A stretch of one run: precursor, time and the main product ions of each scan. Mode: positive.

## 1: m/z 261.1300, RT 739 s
peak_mz:
80.9450; 90.9704; 194.0103; 200.1206; 201.8595; 220.8657; 220.9612; 238.8807; 244.1643; 261.1297
Relative intensity:
12.14; 16.08; 7.86; 7.86; 9.28; 8.57; 7.14; 8.22; 13.57; 100.00

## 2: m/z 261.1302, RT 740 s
peak_mz:
80.9445; 140.9579; 192.8733; 219.1311; 222.0819; 227.0441; 228.8927; 233.8962; 239.9222; 261.1273
Relative intensity:
8.22; 5.21; 6.03; 5.48; 5.48; 8.76; 9.86; 7.12; 9.59; 100.00

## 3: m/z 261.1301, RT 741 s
peak_mz:
80.9458; 90.9738; 187.0288; 194.0176; 222.9748; 233.8958; 243.8483; 259.1215; 259.2206; 261.1309
Relative intensity:
7.02; 7.77; 8.02; 9.02; 6.52; 7.77; 6.52; 11.78; 6.52; 100.00

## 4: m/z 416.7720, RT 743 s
peak_mz:
80.9466; 82.9387; 162.9935; 184.8881; 218.9118; 242.8503; 251.0650; 260.9558; 332.1071; 415.1271
Relative intensity:
100.00; 14.56; 7.91; 24.05; 8.54; 9.18; 7.91; 11.08; 11.71; 9.18

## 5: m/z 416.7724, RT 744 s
peak_mz:
80.9470; 90.9773; 107.9626; 122.1079; 133.8751; 135.1502; 158.9649; 190.9047; 248.1361; 414.1401
Relative intensity:
100.00; 16.71; 7.46; 8.65; 9.85; 10.15; 7.76; 14.93; 8.65; 10.15

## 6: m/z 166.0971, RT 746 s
peak_mz:
80.9464; 81.0338; 82.9427; 121.9707; 124.0874; 125.0703; 132.1572; 149.0852; 151.0145; 166.1003
Relative intensity:
12.50; 10.08; 9.68; 4.43; 30.64; 26.22; 4.84; 8.47; 14.92; 100.00

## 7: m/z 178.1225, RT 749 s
peak_mz:
97.0728; 101.0963; 109.0774; 119.0503; 133.0596; 136.0880; 137.1092; 142.0514; 159.0899; 178.1195
Relative intensity:
9.61; 11.92; 8.84; 16.54; 11.54; 8.46; 11.15; 11.92; 10.38; 100.00

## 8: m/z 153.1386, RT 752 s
peak_mz:
110.0696; 135.0305; 153.1364
Relative intensity:
5.69; 6.78; 100.00

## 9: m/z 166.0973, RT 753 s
peak_mz:
107.0586; 123.0932; 124.0847; 149.0769; 166.0990
Relative intensity:
5.81; 10.71; 57.47; 4.28; 100.00

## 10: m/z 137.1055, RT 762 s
peak_mz:
109.0771; 117.9576; 121.0615; 123.0604; 123.0757
Relative intensity:
23.32; 100.00; 40.00; 38.33; 26.68

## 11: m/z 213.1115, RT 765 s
peak_mz:
135.1170; 190.5987; 213.1135
Relative intensity:
6.21; 8.28; 100.00

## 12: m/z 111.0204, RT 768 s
peak_mz:
97.0079; 98.1041; 106.0131; 109.0235
Relative intensity:
90.22; 49.20; 100.00; 67.24

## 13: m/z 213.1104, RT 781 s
peak_mz:
96.9208; 130.0875; 133.0850; 179.1021; 187.0728; 197.1044; 213.1133
Relative intensity:
7.26; 10.49; 7.79; 4.30; 11.56; 5.65; 100.00

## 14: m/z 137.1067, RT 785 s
peak_mz:
96.0822; 117.9598; 137.1051
Relative intensity:
6.90; 8.43; 100.00

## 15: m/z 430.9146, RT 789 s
peak_mz:
80.9458; 90.9750; 158.9648; 162.9982; 190.8477; 226.9505; 293.1191; 362.9295; 429.2800; 429.3168
Relative intensity:
11.66; 12.57; 32.20; 18.10; 15.33; 100.00; 13.81; 15.33; 13.20; 14.72

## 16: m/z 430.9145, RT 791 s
peak_mz:
134.9961; 142.9779; 158.9608; 205.0820; 208.8914; 226.9507; 315.9644; 362.9280; 428.3339; 429.2905
Relative intensity:
15.87; 16.82; 18.27; 14.90; 21.63; 100.00; 14.90; 23.56; 19.23; 23.07

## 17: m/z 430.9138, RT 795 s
peak_mz:
90.9759; 125.0960; 158.9615; 175.0314; 184.8836; 226.9502; 294.9383; 298.9682; 315.1880; 429.3195
Relative intensity:
33.76; 12.99; 57.57; 14.28; 13.85; 100.00; 13.42; 20.35; 16.46; 17.75

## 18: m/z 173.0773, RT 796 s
peak_mz:
130.0607; 157.0770; 173.0770
Relative intensity:
24.66; 4.66; 100.00

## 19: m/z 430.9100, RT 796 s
peak_mz:
90.9756; 158.9624; 162.9937; 226.9478; 295.1389; 297.0003; 362.9265; 386.8687; 428.3035; 429.3156
Relative intensity:
18.91; 48.73; 13.82; 100.00; 13.82; 13.82; 13.45; 12.00; 17.46; 17.82

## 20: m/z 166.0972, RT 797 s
peak_mz:
80.9444; 84.0647; 124.0871; 125.0829; 126.0115; 126.1518; 147.0898; 148.0995; 149.0731; 166.0950
Relative intensity:
16.74; 8.79; 35.57; 34.30; 5.44; 8.37; 9.63; 13.39; 13.39; 100.00

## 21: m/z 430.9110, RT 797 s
peak_mz:
90.9762; 190.9002; 226.9498; 294.9508; 298.9908; 362.9209; 387.7622; 428.1645; 429.2881; 429.3217
Relative intensity:
34.99; 24.13; 100.00; 16.75; 20.20; 17.24; 16.26; 20.69; 54.69; 46.31

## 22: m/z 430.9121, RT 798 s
peak_mz:
90.9766; 158.9629; 166.8796; 208.8879; 226.9505; 260.8246; 266.8505; 297.1562; 305.1301; 428.2996
Relative intensity:
42.21; 38.06; 14.67; 17.43; 100.00; 14.67; 15.60; 16.05; 14.22; 36.69

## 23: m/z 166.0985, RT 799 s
peak_mz:
83.0595; 109.0740; 124.0373; 124.0582; 124.0873; 125.0812; 166.0976
Relative intensity:
8.43; 8.99; 5.90; 10.68; 31.47; 16.30; 100.00

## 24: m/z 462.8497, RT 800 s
peak_mz:
90.9739; 132.9858; 158.9625; 162.9969; 191.0224; 217.1564; 226.9513; 245.1148; 280.1442; 313.1590
Relative intensity:
32.59; 13.22; 46.70; 11.90; 19.38; 11.90; 100.00; 15.42; 14.98; 12.78

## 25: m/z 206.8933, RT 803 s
peak_mz:
80.9482; 90.9768; 106.9577; 123.0453; 124.0860; 146.0840; 166.0944; 167.0086; 178.1297; 190.0958
Relative intensity:
100.00; 9.31; 10.53; 8.50; 9.31; 9.31; 9.72; 13.77; 10.12; 10.12

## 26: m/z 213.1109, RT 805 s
peak_mz:
147.0009; 213.1113
Relative intensity:
5.65; 100.00

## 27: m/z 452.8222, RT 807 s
peak_mz:
80.9496; 90.9719; 162.9981; 184.8866; 216.9229; 218.9189; 226.9482; 284.1245; 284.9059; 382.9980
Relative intensity:
11.35; 20.59; 22.27; 22.69; 100.00; 24.37; 54.64; 11.77; 15.97; 13.44

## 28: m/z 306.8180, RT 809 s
peak_mz:
80.9468; 91.0533; 97.1088; 138.9059; 212.2330; 231.1194; 238.9129; 304.9937; 305.1586; 305.2968
Relative intensity:
74.22; 12.22; 12.67; 26.71; 11.77; 12.22; 16.28; 11.77; 100.00; 59.72

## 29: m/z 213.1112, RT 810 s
peak_mz:
128.0501; 143.0650; 172.0850; 213.1108
Relative intensity:
9.64; 5.72; 6.93; 100.00

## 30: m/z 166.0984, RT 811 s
peak_mz:
80.9451; 124.0872; 125.0791; 126.0816; 166.0955
Relative intensity:
14.58; 100.00; 11.19; 6.44; 68.80

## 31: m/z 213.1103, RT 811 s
peak_mz:
131.0215; 146.0845; 195.1049; 213.1106
Relative intensity:
15.93; 8.76; 10.36; 100.00

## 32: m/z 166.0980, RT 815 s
peak_mz:
80.9481; 82.0260; 107.9456; 108.0646; 124.0793; 124.1314; 125.0650; 148.0890; 149.0689; 166.0988
Relative intensity:
6.03; 7.79; 7.29; 5.78; 8.29; 6.03; 10.80; 7.79; 8.54; 100.00

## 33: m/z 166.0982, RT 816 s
peak_mz:
77.0365; 80.9399; 80.9884; 84.0578; 124.0623; 124.0846; 166.1014
Relative intensity:
9.88; 6.72; 4.74; 9.88; 9.88; 53.76; 100.00

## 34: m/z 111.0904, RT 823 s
peak_mz:
78.9973; 88.0031; 94.0405; 97.0108; 100.0134; 106.0156; 107.0138; 109.0144; 111.0919
Relative intensity:
11.54; 17.94; 11.54; 27.34; 12.39; 10.68; 13.24; 12.82; 100.00

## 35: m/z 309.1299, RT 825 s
peak_mz:
82.9424; 90.9733; 174.0245; 184.8695; 197.1053; 228.9750; 243.9441; 268.0675; 269.1089; 309.1268
Relative intensity:
18.12; 17.03; 17.03; 10.14; 9.78; 11.60; 14.14; 13.77; 9.42; 100.00

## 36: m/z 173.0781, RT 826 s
peak_mz:
90.9721; 112.0860; 130.0581; 173.0800
Relative intensity:
13.05; 11.30; 44.78; 100.00

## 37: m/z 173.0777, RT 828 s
peak_mz:
130.0346; 130.0600; 148.9813; 173.0784
Relative intensity:
6.43; 17.47; 4.82; 100.00

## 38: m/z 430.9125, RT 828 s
peak_mz:
80.9481; 90.9746; 158.9635; 165.0114; 216.9206; 226.9516; 260.8925; 365.0309; 391.0326; 428.3004
Relative intensity:
9.98; 26.76; 23.80; 6.81; 7.71; 100.00; 7.48; 7.26; 7.48; 8.39

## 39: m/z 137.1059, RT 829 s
peak_mz:
80.9463; 96.0419; 98.0958; 109.0733; 110.0710; 117.9579; 120.0406; 121.0873; 137.1052
Relative intensity:
6.47; 8.09; 6.15; 5.18; 7.77; 9.39; 9.39; 7.77; 100.00

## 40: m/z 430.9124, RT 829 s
peak_mz:
90.9765; 104.0106; 158.9630; 170.0275; 226.9497; 294.9366; 304.9679; 362.9290; 391.2866; 429.3177
Relative intensity:
25.76; 6.11; 37.77; 6.11; 100.00; 12.66; 6.33; 16.81; 6.55; 12.66

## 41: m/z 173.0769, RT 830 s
peak_mz:
130.0577; 131.0828; 132.9863; 173.0777
Relative intensity:
13.18; 5.45; 4.32; 100.00

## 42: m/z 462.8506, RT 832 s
peak_mz:
90.9777; 101.0698; 134.0202; 135.0011; 158.9648; 160.9638; 186.9055; 226.9501; 258.0804; 260.9530
Relative intensity:
13.24; 9.15; 8.83; 11.36; 50.78; 8.83; 8.51; 100.00; 9.15; 9.15

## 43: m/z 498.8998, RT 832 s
peak_mz:
158.9722; 163.0044; 216.9193; 218.9208; 226.9273; 226.9524; 294.9446; 362.9185; 430.9165; 496.1959
Relative intensity:
15.28; 27.95; 20.96; 22.27; 14.84; 100.00; 29.25; 27.95; 17.47; 15.28

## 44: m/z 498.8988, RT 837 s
peak_mz:
90.9784; 135.0049; 158.9592; 170.0277; 184.8817; 206.8944; 226.9520; 260.9488; 362.9357; 430.9269
Relative intensity:
27.47; 21.62; 30.64; 18.92; 19.37; 28.83; 100.00; 18.47; 20.72; 18.02

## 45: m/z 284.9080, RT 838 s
peak_mz:
80.9460; 90.9765; 116.9706; 149.0822; 168.0419; 184.8913; 216.9214; 218.9189; 226.1201; 279.9030
Relative intensity:
57.32; 59.62; 13.31; 16.52; 14.22; 12.38; 100.00; 21.56; 13.31; 15.14

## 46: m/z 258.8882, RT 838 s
peak_mz:
80.9487; 87.9740; 90.9766; 135.0052; 190.0208; 201.1358; 215.1188; 228.1253; 257.0899; 257.1276
Relative intensity:
9.74; 9.42; 100.00; 13.31; 15.59; 8.76; 9.42; 10.06; 10.71; 10.06

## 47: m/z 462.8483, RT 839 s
peak_mz:
90.9754; 107.9502; 158.9622; 226.9496; 259.1407; 295.0912; 352.7888; 374.6855; 388.9790; 421.0979
Relative intensity:
47.12; 12.00; 58.20; 100.00; 11.55; 12.89; 15.55; 11.55; 12.45; 14.22

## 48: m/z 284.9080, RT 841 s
peak_mz:
80.9469; 90.9773; 143.0679; 158.9712; 216.9217; 217.0737; 218.9211; 242.0765; 261.8933; 279.9290
Relative intensity:
37.60; 57.91; 11.28; 10.90; 100.00; 12.78; 12.78; 10.15; 16.92; 14.28

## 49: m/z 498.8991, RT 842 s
peak_mz:
80.9471; 90.9737; 101.0704; 158.9634; 202.9863; 216.9259; 226.9500; 354.0694; 362.9258; 430.9150
Relative intensity:
9.24; 14.28; 6.09; 24.16; 6.93; 7.56; 100.00; 8.19; 17.02; 18.70

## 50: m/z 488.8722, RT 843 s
peak_mz:
158.9721; 216.9213; 218.9133; 226.9517; 276.8700; 288.9552; 352.8844; 352.9114; 486.3357; 487.3215
Relative intensity:
18.90; 100.00; 17.97; 67.72; 17.97; 34.57; 16.13; 20.74; 29.03; 53.91

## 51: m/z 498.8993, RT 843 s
peak_mz:
90.9775; 154.9881; 158.9666; 163.0036; 216.9233; 226.9523; 233.9103; 240.2322; 362.9276; 434.9725
Relative intensity:
47.68; 10.68; 26.68; 11.03; 16.72; 100.00; 11.39; 10.68; 37.38; 15.31

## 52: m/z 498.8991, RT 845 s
peak_mz:
90.9769; 106.9680; 135.0018; 158.9683; 226.9496; 294.9409; 298.9710; 362.9263; 374.9915; 388.8488
Relative intensity:
17.75; 10.06; 16.56; 16.86; 100.00; 24.56; 11.54; 39.94; 10.06; 13.01

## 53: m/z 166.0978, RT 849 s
peak_mz:
80.9492; 124.0863; 125.0684; 138.0989; 148.0816; 166.0950
Relative intensity:
10.21; 53.42; 11.52; 5.24; 6.28; 100.00

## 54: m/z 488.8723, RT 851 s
peak_mz:
80.9446; 144.0182; 158.9632; 216.9202; 218.9175; 226.9473; 352.8978; 420.8825; 487.2826; 487.3252
Relative intensity:
33.96; 16.28; 23.25; 28.83; 16.28; 100.00; 64.21; 17.68; 26.51; 65.14

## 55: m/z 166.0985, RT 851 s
peak_mz:
80.9469; 97.0738; 108.0812; 110.0438; 124.0853; 125.0804; 148.0823; 149.0846; 149.1048; 166.0947
Relative intensity:
7.81; 5.49; 6.07; 9.25; 39.01; 8.96; 8.38; 7.23; 6.07; 100.00

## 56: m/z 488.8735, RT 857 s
peak_mz:
80.9466; 90.9742; 140.9742; 208.9093; 216.9208; 218.9214; 226.9492; 260.9518; 352.8963; 487.3195
Relative intensity:
18.93; 39.79; 15.54; 16.99; 100.00; 16.02; 69.43; 16.02; 29.13; 67.97

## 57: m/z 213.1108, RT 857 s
peak_mz:
131.0896; 146.0804; 179.8383; 179.9798; 181.1685; 182.0933; 213.1138
Relative intensity:
12.65; 15.06; 13.85; 6.63; 9.64; 10.85; 100.00

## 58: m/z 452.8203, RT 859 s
peak_mz:
80.9468; 87.9791; 104.9908; 158.9610; 216.9243; 218.9162; 226.9481; 248.9241; 248.9680; 267.0636
Relative intensity:
50.73; 13.93; 15.92; 25.88; 100.00; 16.42; 45.78; 13.93; 13.93; 13.93

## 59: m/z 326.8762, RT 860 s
peak_mz:
90.9760; 158.9622; 190.9013; 216.9193; 261.8950; 279.9050; 281.9063; 284.9095; 325.0516; 325.2185
Relative intensity:
99.41; 100.00; 17.41; 9.11; 12.55; 6.48; 6.88; 6.88; 7.89; 9.31

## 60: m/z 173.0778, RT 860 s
peak_mz:
130.1015; 171.0962; 173.0774
Relative intensity:
8.48; 10.24; 100.00

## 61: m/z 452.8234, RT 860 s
peak_mz:
82.9535; 90.9762; 96.9213; 158.9622; 216.8897; 216.9208; 226.9267; 226.9525; 256.9678; 367.9643
Relative intensity:
19.60; 29.91; 17.15; 36.77; 21.08; 100.00; 13.72; 40.70; 16.17; 16.17

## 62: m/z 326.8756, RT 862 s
peak_mz:
90.9757; 104.0095; 158.9639; 189.0540; 216.9165; 218.9142; 230.8648; 261.8947; 279.9050; 325.2846
Relative intensity:
91.94; 7.09; 100.00; 7.33; 9.45; 9.22; 6.85; 11.35; 9.93; 10.40

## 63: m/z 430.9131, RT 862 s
peak_mz:
90.9765; 158.9621; 162.9972; 216.9232; 226.9497; 362.9149; 428.3076; 429.2805; 429.3115; 429.3705
Relative intensity:
17.74; 35.79; 12.98; 13.31; 100.00; 15.43; 9.36; 6.90; 8.70; 7.88

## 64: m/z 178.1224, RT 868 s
peak_mz:
119.0483; 120.0551; 136.9284
Relative intensity:
100.00; 52.29; 27.29

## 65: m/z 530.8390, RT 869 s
peak_mz:
90.9746; 132.9894; 135.0021; 158.9639; 182.8956; 186.7911; 226.9500; 343.8791; 404.7911; 405.9646
Relative intensity:
40.33; 14.82; 25.10; 56.79; 19.34; 17.70; 100.00; 14.82; 12.35; 13.99

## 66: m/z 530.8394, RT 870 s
peak_mz:
90.9748; 158.9631; 208.8885; 216.9251; 226.9506; 270.9714; 318.9951; 362.9229; 404.9451; 529.3032
Relative intensity:
20.59; 41.53; 13.95; 13.62; 100.00; 13.62; 10.96; 16.94; 10.63; 11.30

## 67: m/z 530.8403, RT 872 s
peak_mz:
90.9754; 135.0034; 158.9639; 184.8917; 226.9468; 259.0140; 259.0905; 288.8015; 362.9244; 528.4747
Relative intensity:
47.24; 13.59; 46.61; 20.72; 100.00; 11.00; 9.06; 9.71; 24.27; 9.71

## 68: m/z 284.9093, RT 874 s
peak_mz:
80.9490; 90.9759; 121.0769; 148.9371; 216.9234; 242.8482; 244.1043; 245.8784; 261.8982; 279.9046
Relative intensity:
12.12; 20.84; 10.99; 9.85; 100.00; 10.99; 17.42; 19.32; 26.15; 10.99

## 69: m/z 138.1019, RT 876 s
peak_mz:
115.9538; 138.1039
Relative intensity:
5.54; 100.00

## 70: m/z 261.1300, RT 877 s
peak_mz:
106.9509; 154.9749; 170.1912; 172.9565; 193.0032; 203.1361; 206.1152; 220.1696; 259.2116; 261.1295
Relative intensity:
7.50; 4.54; 9.09; 8.18; 5.45; 5.45; 4.77; 3.41; 4.54; 100.00

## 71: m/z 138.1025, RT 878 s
peak_mz:
80.9475; 121.0773; 121.9550; 126.9647; 138.1001
Relative intensity:
4.63; 4.41; 5.07; 3.52; 100.00

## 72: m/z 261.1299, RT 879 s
peak_mz:
90.9745; 136.0985; 147.0781; 198.0609; 199.1423; 203.1083; 204.0297; 215.1567; 259.2296; 261.1313
Relative intensity:
7.45; 11.70; 6.38; 7.45; 6.74; 4.97; 13.83; 4.25; 7.09; 100.00

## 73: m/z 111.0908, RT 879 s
peak_mz:
93.0433; 97.0076; 106.0162; 111.0897
Relative intensity:
5.80; 7.95; 5.80; 100.00

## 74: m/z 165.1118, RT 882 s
peak_mz:
123.0540; 124.0845; 125.0087; 148.0887; 149.0662; 152.9565; 165.1112
Relative intensity:
12.22; 17.65; 10.41; 18.10; 5.43; 9.05; 100.00

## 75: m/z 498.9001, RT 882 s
peak_mz:
158.9621; 184.8917; 226.9517; 228.9549; 294.8756; 361.1273; 362.9253; 430.8778; 430.9118; 456.2188
Relative intensity:
20.90; 26.27; 100.00; 8.36; 7.76; 13.43; 38.21; 8.65; 8.06; 8.36

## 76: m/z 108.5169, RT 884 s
peak_mz:
87.0048; 88.0052; 88.9993; 90.9173; 97.0044; 98.0129; 98.9447; 107.0146
Relative intensity:
21.06; 26.32; 23.30; 30.08; 26.32; 100.00; 15.04; 30.83

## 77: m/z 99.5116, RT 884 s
peak_mz:
87.0026; 88.0039; 96.9736; 96.9855; 97.0092; 98.0068
Relative intensity:
5.78; 52.59; 5.58; 5.38; 100.00; 11.95

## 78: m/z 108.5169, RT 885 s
peak_mz:
80.9294; 89.9514; 97.0091; 98.0129; 100.0135; 106.0145
Relative intensity:
10.89; 15.38; 10.25; 100.00; 10.25; 16.66

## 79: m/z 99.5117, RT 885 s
peak_mz:
78.9998; 79.9973; 87.0047; 88.0031; 90.0491; 92.9459; 96.0098; 97.0093; 98.0071
Relative intensity:
6.96; 8.59; 6.96; 37.60; 9.05; 6.96; 12.76; 100.00; 11.83

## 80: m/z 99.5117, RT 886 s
peak_mz:
78.9977; 87.0047; 88.0037; 97.0092; 98.0074
Relative intensity:
5.29; 4.32; 31.25; 100.00; 10.31

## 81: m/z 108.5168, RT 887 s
peak_mz:
77.9976; 86.0061; 87.0038; 89.0056; 95.0102; 96.0091; 97.0101; 98.0137; 106.0119; 107.0117
Relative intensity:
10.61; 22.35; 57.81; 18.15; 12.85; 48.32; 35.21; 100.00; 37.99; 25.42

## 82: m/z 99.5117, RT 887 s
peak_mz:
78.9981; 87.0041; 88.0042; 88.0390; 92.9456; 96.0088; 97.0089; 98.0076
Relative intensity:
7.57; 26.64; 46.04; 4.00; 7.29; 24.34; 100.00; 6.74

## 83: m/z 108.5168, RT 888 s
peak_mz:
86.0079; 87.0038; 89.0001; 95.0093; 95.9908; 96.0085; 97.0078; 97.9485; 98.0135; 106.0095
Relative intensity:
27.86; 97.85; 7.38; 26.66; 15.95; 100.00; 9.52; 14.28; 68.31; 7.86

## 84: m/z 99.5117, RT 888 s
peak_mz:
77.9984; 79.0002; 87.0033; 88.0037; 89.0003; 90.9474; 96.0086; 97.0089; 98.0070
Relative intensity:
5.34; 5.03; 85.45; 29.54; 5.18; 9.28; 64.36; 100.00; 16.55

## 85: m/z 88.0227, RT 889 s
peak_mz:
77.0016; 77.9991; 86.0068
Relative intensity:
13.99; 35.98; 100.00

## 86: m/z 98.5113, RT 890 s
peak_mz:
86.0047; 87.0038; 90.9465; 95.0117; 96.0091
Relative intensity:
6.70; 100.00; 7.88; 7.88; 94.63

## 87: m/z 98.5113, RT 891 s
peak_mz:
77.9981; 86.0048; 87.0036; 90.9450; 95.0102; 96.0084
Relative intensity:
9.22; 6.22; 100.00; 4.40; 5.73; 91.60

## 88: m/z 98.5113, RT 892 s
peak_mz:
77.9983; 86.0071; 87.0035; 90.9463; 95.0109; 96.0083
Relative intensity:
5.46; 5.62; 100.00; 4.86; 4.35; 87.70

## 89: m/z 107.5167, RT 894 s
peak_mz:
76.9968; 77.0019; 81.9988; 84.0145; 86.0046; 87.0019; 88.9511; 90.9446; 95.0114; 98.9906
Relative intensity:
36.67; 56.69; 48.34; 64.99; 46.66; 100.00; 33.33; 31.67; 89.99; 38.33

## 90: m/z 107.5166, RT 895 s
peak_mz:
77.9997; 79.0193; 86.0023; 87.0044; 88.9273; 88.9512; 93.0198; 95.0113; 98.0580
Relative intensity:
76.90; 100.00; 74.37; 82.03; 53.86; 100.00; 56.40; 74.37; 71.78

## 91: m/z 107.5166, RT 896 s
peak_mz:
84.0143; 87.0036; 88.9507; 89.9393; 90.9480; 93.0196; 95.0121; 96.0135; 97.9501; 105.0290
Relative intensity:
20.78; 38.96; 42.21; 12.99; 16.88; 100.00; 26.61; 24.67; 24.67; 14.28

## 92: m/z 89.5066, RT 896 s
peak_mz:
77.9987; 86.0056; 87.0036
Relative intensity:
5.93; 10.22; 100.00

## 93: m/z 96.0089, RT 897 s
peak_mz:
76.9314; 76.9885; 77.9965; 85.0066; 86.0066; 87.0040; 88.0013; 88.9541; 90.9488; 96.0081
Relative intensity:
4.06; 4.19; 6.85; 4.57; 32.98; 100.00; 10.91; 7.49; 6.22; 82.86

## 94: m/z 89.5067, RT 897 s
peak_mz:
77.9987; 86.0072; 87.0037; 88.0033
Relative intensity:
9.88; 6.08; 100.00; 5.07

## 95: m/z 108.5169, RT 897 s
peak_mz:
77.9984; 86.0065; 87.0036; 90.9469; 95.0105; 96.0089; 99.9474; 105.0139
Relative intensity:
6.55; 9.94; 100.00; 9.93; 6.59; 49.80; 22.58; 6.06

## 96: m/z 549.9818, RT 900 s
peak_mz:
115.9595; 133.9693; 321.9268; 470.9905; 517.9896; 526.4894; 526.9920; 527.4941; 527.9869; 538.4963
Relative intensity:
12.40; 10.20; 5.78; 11.57; 6.09; 8.67; 100.00; 15.98; 6.16; 6.77

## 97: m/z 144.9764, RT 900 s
peak_mz:
84.9592; 90.9471; 113.9620; 114.9697; 116.9508; 116.9699; 119.9771; 121.9648; 122.0186; 123.9673
Relative intensity:
100.00; 23.73; 29.25; 19.91; 14.40; 49.15; 16.53; 78.37; 25.42; 17.37

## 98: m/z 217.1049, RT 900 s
peak_mz:
114.9864; 133.9311; 134.9586; 151.1548; 168.9262; 170.9516; 197.0159; 215.0850; 215.1314; 217.1036
Relative intensity:
9.81; 10.88; 14.32; 10.61; 9.81; 15.65; 9.02; 11.41; 11.41; 100.00

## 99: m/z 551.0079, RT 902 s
peak_mz:
115.9596; 133.9698; 317.3706; 525.9968; 526.9922; 527.4968; 529.5144; 538.5027; 539.0085; 539.4980
Relative intensity:
6.46; 7.67; 6.46; 12.78; 100.00; 13.33; 9.01; 81.30; 25.44; 13.20

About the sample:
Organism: Mus musculus
Mass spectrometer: maXis
Dataset: CalTech murine model autism study
Accession: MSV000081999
